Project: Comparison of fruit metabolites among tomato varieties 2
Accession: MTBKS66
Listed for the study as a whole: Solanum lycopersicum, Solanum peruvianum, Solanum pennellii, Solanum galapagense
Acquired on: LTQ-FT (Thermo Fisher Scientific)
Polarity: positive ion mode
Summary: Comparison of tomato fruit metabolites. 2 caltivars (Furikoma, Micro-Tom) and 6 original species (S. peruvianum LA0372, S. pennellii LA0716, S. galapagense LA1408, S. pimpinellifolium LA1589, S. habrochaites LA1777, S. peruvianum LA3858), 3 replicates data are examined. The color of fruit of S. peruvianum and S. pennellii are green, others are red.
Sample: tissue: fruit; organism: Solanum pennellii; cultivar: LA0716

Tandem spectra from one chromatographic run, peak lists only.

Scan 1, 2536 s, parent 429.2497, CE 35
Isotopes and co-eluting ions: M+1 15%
mz	rel_int
411.1905	76
400.3503	13
397.2914	27
387.1534	17
383.1620	100
351.8712	12
349.0811	33
347.0206	23
342.8516	8
341.3016	94
339.4154	17
324.2113	10
319.1167	21
299.2887	9
285.0195	75
255.2832	16
253.1528	26
219.2044	26
197.1444	41
185.9861	11
131.0721	19
127.1493	58

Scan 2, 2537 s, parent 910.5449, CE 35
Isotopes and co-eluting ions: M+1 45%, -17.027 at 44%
mz	rel_int
891.5867	7
853.5835	51
852.3690	26
845.1981	27
836.4797	22
832.4042	29
766.2864	22
749.4703	62
738.6561	19
725.0049	17
682.6599	25
681.2646	100
679.5655	10
641.6320	36
566.4282	34
520.1420	19
464.9076	45
436.7495	14
358.3145	30
342.0324	23
299.2778	71

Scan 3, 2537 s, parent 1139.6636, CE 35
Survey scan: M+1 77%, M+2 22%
mz	rel_int
1121.6042	40
1081.5840	100

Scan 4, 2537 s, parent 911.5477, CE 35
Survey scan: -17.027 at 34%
mz	rel_int
896.6572	24
865.6620	30
830.0401	17
826.5223	24
824.4791	36
811.7859	33
804.0667	49
790.0235	18
775.5110	71
737.5491	16
725.1865	42
697.0092	32
683.3138	39
667.2886	22
633.4200	84
631.4103	17
626.2377	100
623.7340	25
577.2363	20
573.4941	47
502.5218	30
385.3955	21

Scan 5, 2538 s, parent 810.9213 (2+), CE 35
mz	rel_int
1222.5793	10
1221.5658	10
1165.4839	13
1164.4502	29
1066.3962	4
1065.3862	11
994.5063	6
801.6486	5
793.1586	12
788.5626	18
787.8441	17
736.9402	80
736.2872	100
727.7003	8
723.1131	15
722.3890	11
680.4598	36
679.8149	40
666.0508	21

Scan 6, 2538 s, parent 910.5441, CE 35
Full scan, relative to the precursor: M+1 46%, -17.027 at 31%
mz	rel_int
892.7621	100
890.1334	26
874.1979	39
852.5170	99
834.4937	20
832.0497	12
781.4897	16
694.6443	49
692.0734	31
687.5226	40
633.7007	57
632.3381	13
631.4238	14
584.4336	29
563.9587	39
506.6963	25
490.6904	28
431.0881	42
419.1879	63
393.1725	27
358.1018	24
344.0870	14

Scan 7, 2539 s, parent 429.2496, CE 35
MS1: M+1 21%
mz	rel_int
419.9189	26
418.3375	39
412.7697	12
411.4534	27
410.7735	29
409.7669	9
405.3162	10
397.4812	11
393.4802	21
383.3662	22
381.7262	10
351.3049	8
341.2256	100
313.2828	8
285.1815	37
267.1429	19
249.2348	9
246.9001	11
213.1247	9
205.2563	17
197.1191	26
127.0207	18

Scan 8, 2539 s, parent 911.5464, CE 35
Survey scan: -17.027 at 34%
mz	rel_int
893.2238	100
857.1776	28
853.7026	22
852.6381	28
837.4665	61
795.2543	21
793.5178	30
769.0481	34
749.2817	65
739.5222	86
712.6524	73
683.3481	19
641.4405	53
639.3641	45
633.2060	45
567.1496	44
490.4647	90
487.3237	60
439.2042	27
429.9933	33
411.4845	18
281.2606	19

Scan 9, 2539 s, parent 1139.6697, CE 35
mz	rel_int
1121.5519	38
1081.5494	100
1010.4288	5

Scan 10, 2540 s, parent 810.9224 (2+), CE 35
mz	rel_int
1221.5028	7
1165.5708	10
1164.4896	17
1065.4128	6
793.2260	7
788.0552	17
737.4141	9
736.5452	100
722.6143	11
680.9493	6
680.0153	49
666.1093	16

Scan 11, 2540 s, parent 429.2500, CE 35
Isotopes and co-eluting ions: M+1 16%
mz	rel_int
414.1566	26
411.3468	55
410.4642	17
400.8953	34
383.2183	100
369.8247	91
352.3293	28
349.3224	17
341.3392	62
340.6890	30
339.1472	28
284.9850	30
268.2959	21
267.1620	63
256.2375	33
246.9978	30
197.0421	55
183.9386	44
177.0922	24
174.9216	21
150.9882	17
127.0085	85

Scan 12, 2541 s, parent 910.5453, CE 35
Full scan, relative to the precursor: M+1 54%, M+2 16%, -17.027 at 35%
mz	rel_int
892.4753	100
874.3174	46
873.5731	13
857.2872	20
842.8785	37
836.8626	10
817.0295	17
783.2026	27
748.2133	22
726.9152	30
697.2392	14
665.2744	11
651.5069	72
650.7892	18
638.5920	45
619.1758	18
508.6606	11
489.1714	21
438.2016	25
366.3765	13
351.2484	21
282.0559	14

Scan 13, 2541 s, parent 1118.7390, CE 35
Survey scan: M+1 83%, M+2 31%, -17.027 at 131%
mz	rel_int
1102.0300	13
1047.5898	17
971.2744	28
926.1415	100
798.3978	60
662.3171	23
609.1824	21
338.3992	38

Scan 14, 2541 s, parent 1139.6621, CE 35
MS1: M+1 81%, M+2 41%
mz	rel_int
1121.6072	37
1081.4890	100
1010.4822	4

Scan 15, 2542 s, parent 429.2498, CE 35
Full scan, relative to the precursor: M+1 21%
mz	rel_int
412.7591	15
411.3866	39
401.3352	20
397.3503	21
392.9403	54
383.3972	90
370.2416	24
355.1717	38
350.0832	17
347.3994	18
341.1046	86
339.2094	17
331.2725	17
310.9583	17
289.2622	79
285.3436	17
258.1824	18
252.9506	21
218.8238	21
197.1509	28
165.1770	100
127.1474	18

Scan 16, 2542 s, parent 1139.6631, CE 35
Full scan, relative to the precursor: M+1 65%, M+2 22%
mz	rel_int
1121.5667	39
1081.5813	100
1010.5161	4

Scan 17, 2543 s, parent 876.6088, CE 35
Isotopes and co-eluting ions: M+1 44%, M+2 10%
mz	rel_int
858.2990	27
832.3576	16
795.1991	10
790.6346	16
778.6786	21
714.3376	10
628.1375	19
620.1182	16
616.3067	10
598.3808	74
597.6047	100
596.5394	37
593.2330	8
568.1018	19
566.4725	11
564.4502	21
563.3459	14
538.1848	91
537.3569	51
514.3127	15
449.2365	9
312.0800	10

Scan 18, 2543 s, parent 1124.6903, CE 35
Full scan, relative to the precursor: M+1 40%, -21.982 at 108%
mz	rel_int
1106.6240	26
1105.6169	14
1096.5836	4
1066.5896	100
1065.5513	56
995.6592	6
994.7021	4

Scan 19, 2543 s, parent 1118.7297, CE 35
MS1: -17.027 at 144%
mz	rel_int
1099.9768	71
1031.1078	47
917.0995	73
877.0393	31
788.5322	77
769.5838	100
680.7292	46
626.4059	21
610.4353	45
607.6285	21
575.5601	70
566.5627	21
503.0222	77
438.3008	52
429.6734	17

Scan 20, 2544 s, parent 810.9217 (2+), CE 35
mz	rel_int
1222.5854	6
1221.4885	14
1165.5386	17
1164.4454	26
1066.6133	9
1065.4995	12
994.4582	6
793.9936	7
793.2394	9
788.9627	4
788.0847	28
736.9813	69
736.3327	100
727.9313	9
723.1874	9
722.4257	14
680.4916	46
679.8188	46
665.9937	20
308.2780	5

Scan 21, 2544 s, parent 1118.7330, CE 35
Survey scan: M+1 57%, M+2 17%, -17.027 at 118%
mz	rel_int
1100.5852	18
1087.2458	100
990.4341	60
778.3506	55
760.6580	39
616.5485	42
571.4172	84
566.1952	50
449.2096	19

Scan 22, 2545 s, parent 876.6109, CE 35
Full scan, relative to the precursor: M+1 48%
mz	rel_int
858.4271	9
853.0855	16
833.4848	5
828.0291	14
810.7148	7
790.5031	8
758.3962	6
714.3347	10
685.9598	7
603.4951	8
599.1783	11
598.3652	100
597.3619	87
593.2958	6
591.3595	9
582.1149	10
566.5251	5
555.4495	5
538.2888	39
537.2235	27
536.4366	11
459.9354	10

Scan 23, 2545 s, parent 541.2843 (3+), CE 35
mz	rel_int
736.5355	100
680.0685	6
525.6682	5
509.6871	11
491.3510	12

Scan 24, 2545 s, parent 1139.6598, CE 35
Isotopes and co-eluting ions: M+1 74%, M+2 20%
mz	rel_int
1121.5530	41
1081.5540	100

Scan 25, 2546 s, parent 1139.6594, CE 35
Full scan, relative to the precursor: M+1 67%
mz	rel_int
1121.5923	39
1081.5178	100
1010.5056	4

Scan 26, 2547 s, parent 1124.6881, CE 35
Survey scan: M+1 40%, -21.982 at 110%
mz	rel_int
1106.6248	25
1105.6384	20
1066.6030	100
1065.6349	88
995.5566	6
994.5457	8

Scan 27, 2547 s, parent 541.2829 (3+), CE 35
mz	rel_int
736.5227	100
509.6678	9
491.4250	12

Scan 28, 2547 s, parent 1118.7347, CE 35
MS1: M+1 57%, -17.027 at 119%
mz	rel_int
1103.9286	83
1100.7876	89
1008.7633	95
1007.9686	34
994.5022	100
989.3518	61
861.4264	70
799.1801	99
795.3256	91
740.6143	73
681.1250	35
502.0113	26

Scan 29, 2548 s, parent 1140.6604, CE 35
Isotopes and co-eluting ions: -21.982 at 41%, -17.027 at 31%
mz	rel_int
1122.6036	40
1121.6157	30
1082.5918	100
1081.5629	84
1011.5433	4

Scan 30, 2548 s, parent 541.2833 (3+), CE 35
mz	rel_int
736.5430	100
679.9842	6
525.6193	6
509.7695	7
491.3339	12
